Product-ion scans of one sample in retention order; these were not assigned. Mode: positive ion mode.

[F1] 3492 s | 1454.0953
peak | Mass | Relative intensity
1 | 752.6572 | 100
2 | 702.5932 | 40
3 | 392.3069 | 36
4 | 952.8522 | 19
5 | 974.8721 | 14
6 | 751.9894 | 12
7 | 364.2499 | 12
8 | 361.2465 | 10
9 | 611.5804 | 10
10 | 561.5939 | 6

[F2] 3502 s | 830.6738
peak | Mass | Relative intensity
1 | 184.0732 | 100
2 | 771.5216 | 11
3 | 185.0771 | 11
4 | 146.9820 | 6
5 | 605.5532 | 6
6 | 270.0894 | 6
7 | 634.1377 | 5
8 | 405.0233 | 5
9 | 801.7578 | 5
10 | 509.8344 | 5
11 | 175.1128 | 5
12 | 424.7980 | 4
13 | 516.2108 | 4
14 | 424.7715 | 4
15 | 126.8868 | 4
16 | 234.0686 | 4
17 | 320.1536 | 4
18 | 99.9973 | 4

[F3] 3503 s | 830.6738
peak | Mass | Relative intensity
1 | 631.7572 | 100
2 | 645.7555 | 83
3 | 771.6828 | 61
4 | 689.6905 | 31
5 | 812.7947 | 26
6 | 772.6912 | 26
7 | 445.3713 | 19
8 | 184.0738 | 18
9 | 470.3516 | 14
10 | 787.6550 | 12
11 | 770.6844 | 10
12 | 647.6844 | 8
13 | 630.8050 | 8
14 | 270.1588 | 7
15 | 444.4053 | 7
16 | 773.5785 | 6
17 | 605.7054 | 6
18 | 387.3347 | 5

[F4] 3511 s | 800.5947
peak | Mass | Relative intensity
1 | 184.0735 | 100
2 | 757.5149 | 16
3 | 164.0085 | 14
4 | 659.5384 | 13
5 | 120.9662 | 10
6 | 489.2381 | 7
7 | 307.2998 | 5
8 | 185.0770 | 5

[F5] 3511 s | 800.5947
peak | Mass | Relative intensity
1 | 757.6110 | 100
2 | 184.0159 | 26
3 | 659.6578 | 14
4 | 677.6625 | 9
5 | 414.3158 | 9

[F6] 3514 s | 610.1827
peak | Mass | Relative intensity
1 | 355.0709 | 100
2 | 221.0849 | 45
3 | 285.0103 | 41
4 | 281.0519 | 30
5 | 149.0452 | 25
6 | 400.9857 | 22
7 | 266.9998 | 20
8 | 299.0625 | 19
9 | 356.0712 | 16
10 | 239.0956 | 13
11 | 415.0379 | 10
12 | 147.0661 | 7
13 | 418.9963 | 7
14 | 344.9776 | 7
15 | 326.9668 | 5
16 | 286.0104 | 4
17 | 401.9862 | 4

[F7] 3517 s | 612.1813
peak | Mass | Relative intensity
1 | 357.0676 | 100
2 | 355.0701 | 65
3 | 356.0706 | 43
4 | 221.0843 | 38
5 | 285.0097 | 21
6 | 149.0448 | 20
7 | 402.9826 | 19
8 | 281.0511 | 18
9 | 287.0067 | 14
10 | 223.0807 | 14
11 | 417.0353 | 13
12 | 283.0482 | 13
13 | 299.0618 | 13
14 | 239.0949 | 12
15 | 222.0847 | 10
16 | 266.9990 | 10
17 | 301.0588 | 10
18 | 286.0098 | 9

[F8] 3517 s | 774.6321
peak | Mass | Relative intensity
1 | 184.0118 | 100
2 | 731.6198 | 42
3 | 185.0069 | 17
4 | 633.6724 | 7
5 | 185.9951 | 4

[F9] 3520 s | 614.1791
peak | Mass | Relative intensity
1 | 357.0675 | 100
2 | 359.0655 | 55
3 | 358.0677 | 47
4 | 223.0808 | 28
5 | 356.0709 | 27
6 | 221.0845 | 24
7 | 355.0703 | 22
8 | 287.0066 | 21
9 | 283.0482 | 20
10 | 149.0449 | 16
11 | 222.0844 | 13
12 | 301.0589 | 13
13 | 404.9800 | 13
14 | 402.9820 | 12
15 | 268.9961 | 11
16 | 281.0508 | 10
17 | 419.0327 | 9
18 | 285.0091 | 9

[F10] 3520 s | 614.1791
peak | Mass | Relative intensity
1 | 357.0692 | 100
2 | 359.0670 | 68
3 | 358.0774 | 48
4 | 356.0980 | 29
5 | 355.0786 | 20
6 | 581.1510 | 12
7 | 597.2247 | 7
8 | 283.0417 | 4

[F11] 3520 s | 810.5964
peak | Mass | Relative intensity
1 | 627.5322 | 100
2 | 146.9818 | 76
3 | 751.5246 | 61
4 | 605.5510 | 43
5 | 810.5983 | 36
6 | 184.0734 | 31

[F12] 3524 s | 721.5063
peak | Mass | Relative intensity
1 | 184.0447 | 100
2 | 185.0067 | 23
3 | 581.6879 | 19
4 | 580.6801 | 14
5 | 663.6675 | 8

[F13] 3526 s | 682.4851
peak | Mass | Relative intensity
1 | 665.5707 | 100
2 | 664.8090 | 52
3 | 537.6411 | 33
4 | 639.5193 | 27
5 | 674.0312 | 26
6 | 283.3198 | 19
7 | 584.5377 | 18
8 | 663.8044 | 16
9 | 370.4573 | 14
10 | 648.7597 | 13
11 | 562.5859 | 11
12 | 426.4565 | 11
13 | 297.2307 | 10
14 | 330.2156 | 9
15 | 567.3215 | 9
16 | 559.6100 | 9
17 | 442.4489 | 7
18 | 623.2644 | 7

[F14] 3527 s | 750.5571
peak | Mass | Relative intensity
1 | 184.0734 | 100
2 | 185.0770 | 40
3 | 186.0776 | 37
4 | 164.0083 | 29
5 | 120.9661 | 26
6 | 707.4980 | 22
7 | 387.2906 | 15
8 | 307.2998 | 13
9 | 439.2228 | 10
10 | 609.5046 | 9
11 | 587.5436 | 8
12 | 95.0851 | 7
13 | 609.5854 | 6
14 | 187.0823 | 5
15 | 551.3328 | 5
16 | 121.1006 | 4
17 | 107.0858 | 4
18 | 145.9976 | 4

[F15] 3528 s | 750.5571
peak | Mass | Relative intensity
1 | 707.5197 | 100
2 | 609.6240 | 44
3 | 364.2328 | 29
4 | 183.9647 | 27
5 | 608.5782 | 21
6 | 390.2803 | 16
7 | 607.6080 | 12
8 | 184.9591 | 12
9 | 185.9738 | 12
10 | 414.2729 | 11
11 | 387.2571 | 11
12 | 663.5066 | 9
13 | 392.3580 | 7
14 | 732.6606 | 7
15 | 627.6115 | 6
16 | 606.6808 | 4

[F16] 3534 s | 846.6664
peak | Mass | Relative intensity
1 | 705.6270 | 100
2 | 788.6505 | 41
3 | 787.6354 | 19
4 | 661.7657 | 13

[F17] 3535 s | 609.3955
peak | Mass | Relative intensity
1 | 355.0702 | 100
2 | 497.2719 | 65
3 | 553.3354 | 45
4 | 496.2689 | 31
5 | 221.0844 | 24
6 | 281.0510 | 14
7 | 552.3326 | 12
8 | 299.0615 | 10
9 | 415.0369 | 9
10 | 149.0450 | 9
11 | 609.3985 | 8
12 | 400.9837 | 8
13 | 239.0944 | 7
14 | 285.0096 | 7
15 | 441.2079 | 5
16 | 440.2037 | 4
17 | 266.9984 | 4

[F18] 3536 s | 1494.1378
peak | Mass | Relative intensity
1 | 747.6985 | 100
2 | 605.5544 | 96
3 | 606.5867 | 76
4 | 746.5959 | 68
5 | 748.6667 | 52
6 | 607.6812 | 39
7 | 788.6918 | 11
8 | 732.7861 | 9
9 | 706.6226 | 8
10 | 720.5980 | 7
11 | 760.6063 | 7
12 | 930.6409 | 5
13 | 761.8114 | 4
14 | 773.2742 | 4
15 | 762.7135 | 4

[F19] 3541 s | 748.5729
peak | Mass | Relative intensity
1 | 607.6242 | 100
2 | 606.7284 | 17
3 | 184.0250 | 17
4 | 605.6951 | 10
5 | 608.2600 | 5

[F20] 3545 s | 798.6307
peak | Mass | Relative intensity
1 | 184.0139 | 100
2 | 657.6884 | 14
3 | 185.0018 | 12
4 | 738.6664 | 7
5 | 739.5876 | 5

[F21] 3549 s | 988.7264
peak | Mass | Relative intensity
1 | 970.8777 | 100
2 | 808.9295 | 55
3 | 810.9547 | 47
4 | 646.8512 | 33
5 | 729.1958 | 21
6 | 666.0334 | 21
7 | 501.4396 | 21
8 | 952.6572 | 21
9 | 658.6276 | 20
10 | 930.0558 | 19
11 | 901.1175 | 19
12 | 492.4625 | 17
13 | 697.7969 | 17
14 | 380.3159 | 16
15 | 928.9764 | 16
16 | 969.8867 | 15
17 | 836.8093 | 14
18 | 554.6856 | 14

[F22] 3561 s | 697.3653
peak | Mass | Relative intensity
1 | 323.3399 | 100
2 | 680.2884 | 73
3 | 340.0621 | 25
4 | 305.3226 | 18
5 | 678.8361 | 5

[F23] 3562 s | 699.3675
peak | Mass | Relative intensity
1 | 682.3378 | 100
2 | 323.3578 | 57
3 | 325.3948 | 37
4 | 342.1405 | 22
5 | 681.0352 | 11
6 | 341.0904 | 9
7 | 340.0997 | 8
8 | 307.3734 | 5

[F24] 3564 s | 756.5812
peak | Mass | Relative intensity
1 | 364.2925 | 100
2 | 365.2956 | 63
3 | 363.2895 | 55
4 | 697.5161 | 19
5 | 393.2959 | 18
6 | 392.2936 | 11
7 | 184.0733 | 10
8 | 394.2979 | 9
9 | 146.9818 | 8
10 | 551.5457 | 6
11 | 756.5891 | 6
12 | 615.5693 | 6
13 | 391.3201 | 4
14 | 95.0852 | 4

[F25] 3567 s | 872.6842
peak | Mass | Relative intensity
1 | 687.7142 | 100
2 | 731.7005 | 97
3 | 814.7674 | 79
4 | 309.2796 | 45
5 | 813.7275 | 32
6 | 854.8571 | 29
7 | 464.5119 | 14
8 | 771.6519 | 14
9 | 812.6570 | 12
10 | 790.6721 | 11
11 | 855.6600 | 10
12 | 184.0244 | 7
13 | 673.6453 | 7
14 | 590.5554 | 6
15 | 490.4321 | 5
16 | 465.5520 | 5
17 | 780.7905 | 5
18 | 492.4976 | 5

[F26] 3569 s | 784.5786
peak | Mass | Relative intensity
1 | 725.5356 | 100
2 | 643.6260 | 77
3 | 724.5762 | 54
4 | 183.9689 | 24
5 | 601.5628 | 12
6 | 702.3612 | 6
7 | 600.5730 | 5
8 | 723.6655 | 5

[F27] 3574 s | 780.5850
peak | Mass | Relative intensity
1 | 639.6526 | 100
2 | 393.3534 | 76
3 | 418.3666 | 61
4 | 392.3511 | 58
5 | 394.3536 | 33
6 | 762.6774 | 32
7 | 721.6136 | 32
8 | 388.3636 | 25
9 | 390.3380 | 20
10 | 421.3904 | 16
11 | 389.3577 | 15
12 | 363.3283 | 15
13 | 387.3472 | 14
14 | 420.4139 | 10
15 | 391.4086 | 8
16 | 761.6991 | 8
17 | 422.4258 | 7
18 | 364.3091 | 7

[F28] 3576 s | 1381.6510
peak | Mass | Relative intensity
1 | 814.9855 | 100
2 | 1322.3019 | 52
3 | 1364.1390 | 46
4 | 762.6049 | 41
5 | 489.5178 | 37
6 | 890.8225 | 31
7 | 1336.5732 | 29
8 | 758.9644 | 28
9 | 709.6205 | 27
10 | 1292.3284 | 23
11 | 985.0043 | 23
12 | 816.2231 | 21
13 | 780.6017 | 21
14 | 1017.1335 | 17
15 | 730.3580 | 16
16 | 724.8679 | 8

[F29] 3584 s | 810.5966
peak | Mass | Relative intensity
1 | 146.9818 | 100
2 | 627.5321 | 77
3 | 605.5510 | 52
4 | 184.0734 | 40
5 | 751.5245 | 21
6 | 810.6016 | 7
7 | 467.2538 | 6

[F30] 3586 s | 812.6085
peak | Mass | Relative intensity
1 | 184.0733 | 100
2 | 628.5348 | 94
3 | 146.9818 | 90
4 | 752.5270 | 60
5 | 606.5533 | 39
6 | 629.5388 | 28
7 | 207.9981 | 27
8 | 753.5322 | 21
9 | 627.5315 | 19
10 | 605.5505 | 15
11 | 812.6107 | 14
12 | 607.5572 | 12
13 | 147.9852 | 6
14 | 185.0773 | 5
15 | 751.5229 | 5

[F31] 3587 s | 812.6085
peak | Mass | Relative intensity
1 | 752.6822 | 100
2 | 753.6100 | 33
3 | 628.6725 | 15
4 | 751.9083 | 13
5 | 184.0022 | 9
6 | 627.6536 | 8
7 | 629.6629 | 5

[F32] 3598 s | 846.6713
peak | Mass | Relative intensity
1 | 184.0735 | 100
2 | 705.5715 | 14
3 | 661.6135 | 11
4 | 787.5543 | 9
5 | 146.9821 | 8
6 | 663.5614 | 5
7 | 164.0082 | 5

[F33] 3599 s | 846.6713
peak | Mass | Relative intensity
1 | 661.7432 | 100
2 | 787.6920 | 22
3 | 705.8043 | 11
4 | 788.6843 | 7
5 | 803.6451 | 7
6 | 660.9383 | 4
7 | 184.0186 | 4

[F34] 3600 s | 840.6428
peak | Mass | Relative intensity
1 | 655.6779 | 100
2 | 183.9863 | 90
3 | 781.6722 | 14
4 | 207.9986 | 7
5 | 753.7564 | 5
6 | 782.6882 | 5
7 | 654.9688 | 5

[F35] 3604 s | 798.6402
peak | Mass | Relative intensity
1 | 657.7076 | 100
2 | 184.0069 | 83
3 | 739.6504 | 12
4 | 656.8847 | 6
5 | 184.9581 | 4
6 | 738.6626 | 4

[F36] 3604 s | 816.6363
peak | Mass | Relative intensity
1 | 183.9650 | 100
2 | 184.9622 | 30
3 | 631.6876 | 29
4 | 757.5649 | 15
5 | 185.9635 | 12
6 | 773.6229 | 6

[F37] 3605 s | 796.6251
peak | Mass | Relative intensity
1 | 655.6619 | 100
2 | 183.9995 | 60
3 | 736.6376 | 26
4 | 737.6008 | 19
5 | 654.9641 | 8
6 | 752.6790 | 4

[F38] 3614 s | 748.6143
peak | Mass | Relative intensity
1 | 184.0111 | 100
2 | 607.6661 | 84
3 | 185.0205 | 22
4 | 364.2886 | 16
5 | 606.7314 | 11
6 | 186.0389 | 8
7 | 605.6413 | 7
8 | 385.3614 | 6
9 | 730.6633 | 5

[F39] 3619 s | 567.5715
peak | Mass | Relative intensity
1 | 310.3405 | 100
2 | 282.2984 | 86
3 | 328.3405 | 29
4 | 548.5840 | 27
5 | 311.2991 | 24
6 | 283.2661 | 22
7 | 300.3144 | 21
8 | 327.3505 | 20
9 | 299.3277 | 19
10 | 549.6025 | 7
11 | 329.3222 | 4

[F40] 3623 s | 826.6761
peak | Mass | Relative intensity
1 | 184.0734 | 100
2 | 185.0771 | 11
3 | 222.0141 | 10
4 | 783.5282 | 6
5 | 643.5828 | 5
6 | 605.5504 | 5
7 | 627.5326 | 5
8 | 685.5539 | 4

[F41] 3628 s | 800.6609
peak | Mass | Relative intensity
1 | 184.0053 | 100
2 | 659.7375 | 23
3 | 184.9944 | 21
4 | 782.7778 | 15
5 | 757.6428 | 9
6 | 186.0291 | 4
7 | 657.7701 | 4

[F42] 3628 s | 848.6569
peak | Mass | Relative intensity
1 | 848.6589 | 100
2 | 184.0735 | 17

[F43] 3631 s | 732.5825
peak | Mass | Relative intensity
1 | 184.0733 | 100
2 | 368.3242 | 73
3 | 369.3269 | 52
4 | 367.3209 | 41
5 | 340.2927 | 39
6 | 339.2893 | 24
7 | 341.2957 | 22
8 | 365.2647 | 12
9 | 364.2616 | 8
10 | 393.2960 | 6
11 | 366.2669 | 6
12 | 394.2982 | 4
13 | 392.2915 | 4

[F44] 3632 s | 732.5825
peak | Mass | Relative intensity
1 | 365.2958 | 100
2 | 364.3168 | 74
3 | 393.3661 | 63
4 | 366.2944 | 50
5 | 714.6771 | 43
6 | 392.3694 | 39
7 | 394.3420 | 38
8 | 368.3832 | 29
9 | 369.3833 | 21
10 | 367.3626 | 18
11 | 184.0127 | 17
12 | 340.3394 | 15
13 | 339.3219 | 10
14 | 341.3285 | 9
15 | 713.7125 | 7
16 | 591.6652 | 4

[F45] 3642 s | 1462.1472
peak | Mass | Relative intensity
1 | 731.7349 | 100
2 | 730.6824 | 69
3 | 1444.4949 | 37
4 | 393.4305 | 34
5 | 732.8270 | 34
6 | 982.0995 | 32
7 | 590.5410 | 30
8 | 1081.1221 | 28
9 | 744.6601 | 25
10 | 1403.4003 | 22
11 | 1090.7013 | 21
12 | 983.0043 | 18
13 | 1400.5597 | 17
14 | 760.7664 | 15
15 | 739.9712 | 14
16 | 418.4747 | 14
17 | 340.3264 | 12
18 | 1402.6385 | 10

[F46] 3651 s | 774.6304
peak | Mass | Relative intensity
1 | 184.0735 | 100
2 | 185.0770 | 17
3 | 186.0777 | 5

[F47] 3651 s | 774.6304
peak | Mass | Relative intensity
1 | 184.0319 | 100
2 | 185.0141 | 20
3 | 186.0153 | 5
4 | 731.5940 | 5

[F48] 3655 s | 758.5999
peak | Mass | Relative intensity
1 | 184.0735 | 100
2 | 368.3244 | 22
3 | 340.2929 | 14
4 | 369.3272 | 14
5 | 367.3212 | 13
6 | 339.2894 | 9
7 | 341.2960 | 7

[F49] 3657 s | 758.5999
peak | Mass | Relative intensity
1 | 391.3346 | 100
2 | 419.3810 | 67
3 | 390.3202 | 59
4 | 617.6833 | 58
5 | 392.3236 | 55
6 | 184.0216 | 47
7 | 420.3640 | 46
8 | 740.6995 | 42
9 | 418.3770 | 40
10 | 368.4008 | 25
11 | 369.4005 | 16
12 | 367.3707 | 14
13 | 340.3422 | 10
14 | 364.2731 | 8
15 | 341.3489 | 7
16 | 365.3166 | 6
17 | 339.3222 | 6

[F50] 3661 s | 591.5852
peak | Mass | Relative intensity
1 | 308.2950 | 100
2 | 310.3105 | 99
3 | 325.3215 | 41
4 | 327.3370 | 41
5 | 307.3114 | 28
6 | 309.3266 | 26
7 | 313.2740 | 8

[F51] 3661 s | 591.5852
peak | Mass | Relative intensity
1 | 591.5848 | 100
2 | 309.3386 | 43
3 | 307.3473 | 43
4 | 573.5848 | 14
5 | 325.3510 | 13
6 | 327.3557 | 12
7 | 308.3441 | 9
8 | 310.3308 | 8
9 | 335.3065 | 5

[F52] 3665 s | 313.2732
peak | Mass | Relative intensity
1 | 257.2298 | 100
2 | 239.1710 | 82
3 | 95.0084 | 31
4 | 80.9917 | 24
5 | 109.0483 | 23
6 | 83.0631 | 19
7 | 221.1613 | 17
8 | 123.0537 | 17
9 | 137.0209 | 15
10 | 97.0581 | 14
11 | 296.3012 | 13
12 | 151.1376 | 10
13 | 165.1075 | 10
14 | 295.2545 | 10
15 | 125.0896 | 8
16 | 139.0509 | 6
17 | 111.1122 | 6
18 | 258.2611 | 5

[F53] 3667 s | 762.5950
peak | Mass | Relative intensity
1 | 183.9478 | 100
2 | 322.2995 | 17
3 | 184.9398 | 14
4 | 577.5234 | 7

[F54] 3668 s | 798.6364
peak | Mass | Relative intensity
1 | 184.0088 | 100
2 | 738.6511 | 41
3 | 739.6145 | 17
4 | 657.6981 | 15
5 | 737.6473 | 5

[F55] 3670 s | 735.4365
peak | Mass | Relative intensity
1 | 184.0734 | 100
2 | 146.9818 | 13
3 | 185.0769 | 12
4 | 124.9998 | 6
5 | 95.0853 | 5

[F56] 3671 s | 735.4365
peak | Mass | Relative intensity
1 | 379.3771 | 100
2 | 183.9618 | 92
3 | 611.5977 | 68
4 | 593.6188 | 50
5 | 718.2551 | 47
6 | 594.6314 | 39
7 | 589.5989 | 37
8 | 361.3690 | 36
9 | 321.9759 | 28
10 | 592.6642 | 16
11 | 637.6236 | 9
12 | 184.9492 | 8
13 | 615.6188 | 7
14 | 591.6024 | 6
15 | 307.3441 | 5
16 | 716.8065 | 5

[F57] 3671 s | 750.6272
peak | Mass | Relative intensity
1 | 184.0733 | 100
2 | 185.0768 | 26
3 | 626.5839 | 14
4 | 186.0776 | 10

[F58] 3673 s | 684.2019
peak | Mass | Relative intensity
1 | 341.0179 | 100
2 | 359.0288 | 73
3 | 355.0704 | 68
4 | 221.0845 | 44
5 | 429.0888 | 39
6 | 225.0432 | 27
7 | 149.0449 | 27
8 | 281.0514 | 18
9 | 285.0099 | 18
10 | 400.9848 | 16
11 | 239.0952 | 14
12 | 299.0620 | 12
13 | 207.0325 | 9
14 | 266.9991 | 9
15 | 147.0656 | 8
16 | 475.0035 | 7
17 | 223.0638 | 6
18 | 418.9958 | 5

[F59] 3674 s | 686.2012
peak | Mass | Relative intensity
1 | 343.0157 | 100
2 | 341.0176 | 92
3 | 149.0449 | 85
4 | 221.0844 | 74
5 | 361.0260 | 73
6 | 359.0287 | 68
7 | 342.0182 | 54
8 | 225.0431 | 52
9 | 360.0291 | 43
10 | 285.0096 | 40
11 | 281.0512 | 31
12 | 355.0699 | 31
13 | 357.0682 | 30
14 | 402.9823 | 25
15 | 147.0656 | 25
16 | 223.0793 | 22
17 | 287.0068 | 22
18 | 266.9992 | 22

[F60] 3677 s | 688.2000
peak | Mass | Relative intensity
1 | 431.1499 | 100
2 | 433.1145 | 93
3 | 432.1394 | 61
4 | 430.1613 | 29
5 | 357.0955 | 21
6 | 429.1437 | 18
7 | 343.0590 | 16
8 | 358.0961 | 10
9 | 359.1718 | 10
10 | 356.1088 | 8
11 | 355.1497 | 8
12 | 345.1234 | 6
13 | 341.0806 | 5
14 | 344.0063 | 5
15 | 342.0609 | 5

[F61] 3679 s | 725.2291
peak | Mass | Relative intensity
1 | 364.2748 | 100
2 | 365.3205 | 38
3 | 361.3041 | 35
4 | 681.6667 | 31
5 | 707.6014 | 27
6 | 627.7301 | 22
7 | 666.6684 | 20
8 | 600.7156 | 16
9 | 682.6437 | 15
10 | 706.7202 | 14
11 | 362.3641 | 11
12 | 601.8034 | 8
13 | 578.7877 | 5

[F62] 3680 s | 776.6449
peak | Mass | Relative intensity
1 | 184.0021 | 100
2 | 652.7001 | 42
3 | 185.0036 | 21
4 | 185.9909 | 5

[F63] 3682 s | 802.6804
peak | Mass | Relative intensity
1 | 640.6873 | 100
2 | 759.5757 | 29
3 | 183.9712 | 18
4 | 661.7075 | 5

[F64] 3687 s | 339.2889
peak | Mass | Relative intensity
1 | 339.2926 | 100
2 | 265.2228 | 82
3 | 247.2122 | 41
4 | 135.0232 | 17
5 | 95.0214 | 14
6 | 121.0785 | 12
7 | 109.0188 | 11
8 | 149.0875 | 10
9 | 321.2723 | 10
10 | 80.9911 | 9
11 | 163.0820 | 7
12 | 97.0600 | 7
13 | 111.0664 | 6
14 | 177.1169 | 6
15 | 151.1260 | 6
16 | 137.0384 | 5
17 | 83.0146 | 5
18 | 123.1305 | 4

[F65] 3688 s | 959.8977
peak | Mass | Relative intensity
1 | 959.9095 | 100
2 | 941.9448 | 58
3 | 900.4564 | 41
4 | 899.4548 | 30
5 | 901.7449 | 21
6 | 853.7352 | 17
7 | 796.6942 | 16
8 | 942.9283 | 15
9 | 915.3602 | 14
10 | 925.7298 | 14
11 | 798.8734 | 13
12 | 924.1599 | 12
13 | 835.6703 | 11
14 | 797.7839 | 11
15 | 953.7541 | 11
16 | 924.8569 | 11
17 | 632.9795 | 10
18 | 941.0168 | 10

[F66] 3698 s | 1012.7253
peak | Mass | Relative intensity
1 | 1012.7269 | 100
2 | 850.6738 | 11
3 | 851.6783 | 2

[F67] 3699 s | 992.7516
peak | Mass | Relative intensity
1 | 933.6998 | 100
2 | 974.7230 | 93
3 | 975.9009 | 84
4 | 389.0140 | 68
5 | 796.7402 | 61
6 | 650.7662 | 59
7 | 635.5056 | 54
8 | 770.8942 | 45
9 | 810.7875 | 44
10 | 829.8771 | 35
11 | 654.5347 | 31
12 | 830.6913 | 30
13 | 956.8784 | 30
14 | 918.6393 | 27
15 | 710.4522 | 27
16 | 579.4434 | 27
17 | 933.0665 | 24
18 | 388.0720 | 23

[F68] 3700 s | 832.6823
peak | Mass | Relative intensity
1 | 446.4210 | 100
2 | 472.4182 | 38
3 | 387.3206 | 27
4 | 814.7394 | 14
5 | 691.7249 | 6

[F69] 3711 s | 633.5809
peak | Mass | Relative intensity
1 | 633.5859 | 100
2 | 95.0853 | 56
3 | 109.1011 | 38
4 | 97.1010 | 30
5 | 123.1169 | 21
6 | 121.1011 | 21
7 | 135.1169 | 20
8 | 265.2529 | 19
9 | 111.1168 | 18
10 | 149.1326 | 11
11 | 137.1324 | 9
12 | 247.2424 | 9
13 | 93.0696 | 8
14 | 151.1481 | 8
15 | 293.2842 | 6
16 | 107.0855 | 6
17 | 295.2998 | 5
18 | 165.1637 | 5

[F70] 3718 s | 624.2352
peak | Mass | Relative intensity
1 | 221.0844 | 100
2 | 225.0430 | 70
3 | 149.0449 | 45
4 | 281.0512 | 32
5 | 239.0951 | 30
6 | 207.0325 | 23
7 | 299.0617 | 22
8 | 147.0657 | 13
9 | 284.2949 | 11
10 | 295.1028 | 11
11 | 606.6135 | 9
12 | 209.0116 | 6
13 | 605.6408 | 6
14 | 266.2840 | 6
15 | 340.3571 | 5
16 | 355.0696 | 5
17 | 167.0551 | 5

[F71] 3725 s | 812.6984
peak | Mass | Relative intensity
1 | 184.0733 | 100
2 | 632.6339 | 36
3 | 207.9982 | 34
4 | 146.9819 | 16
5 | 753.6113 | 16
6 | 629.5404 | 11
7 | 629.6040 | 11
8 | 627.5331 | 10
9 | 605.5514 | 8
10 | 752.5951 | 7
11 | 284.2936 | 6
12 | 753.5094 | 6
13 | 607.5666 | 5
14 | 628.5981 | 5

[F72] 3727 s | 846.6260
peak | Mass | Relative intensity
1 | 787.5612 | 100
2 | 663.5690 | 80
3 | 146.9818 | 59
4 | 705.5786 | 56
5 | 184.0735 | 48
6 | 641.5869 | 27
7 | 164.0084 | 21
8 | 683.5980 | 12
9 | 120.9661 | 12
10 | 397.3680 | 7
11 | 803.5521 | 5
12 | 661.6076 | 4

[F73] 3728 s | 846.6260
peak | Mass | Relative intensity
1 | 787.6714 | 100
2 | 661.7154 | 41
3 | 705.7030 | 19
4 | 803.6827 | 17

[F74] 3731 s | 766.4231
peak | Mass | Relative intensity
1 | 184.0733 | 100
2 | 164.0082 | 31
3 | 120.9660 | 24
4 | 723.5282 | 22
5 | 146.9818 | 19
6 | 668.4759 | 14
7 | 294.3155 | 10
8 | 707.4985 | 9
9 | 603.5742 | 8
10 | 625.5624 | 7
11 | 279.2686 | 7
12 | 295.3201 | 6
13 | 321.3152 | 5
14 | 441.2374 | 5
15 | 322.3467 | 5
16 | 135.1170 | 5
17 | 323.3502 | 5

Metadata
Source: Homo sapiens
MS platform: LTQ Orbitrap Velos
Method: lipidomics, positive mode
Material: Calu-3 2B4 cells
Treatment: MERS-CoV delta35 mutant infection
Time: 7 hours
Title: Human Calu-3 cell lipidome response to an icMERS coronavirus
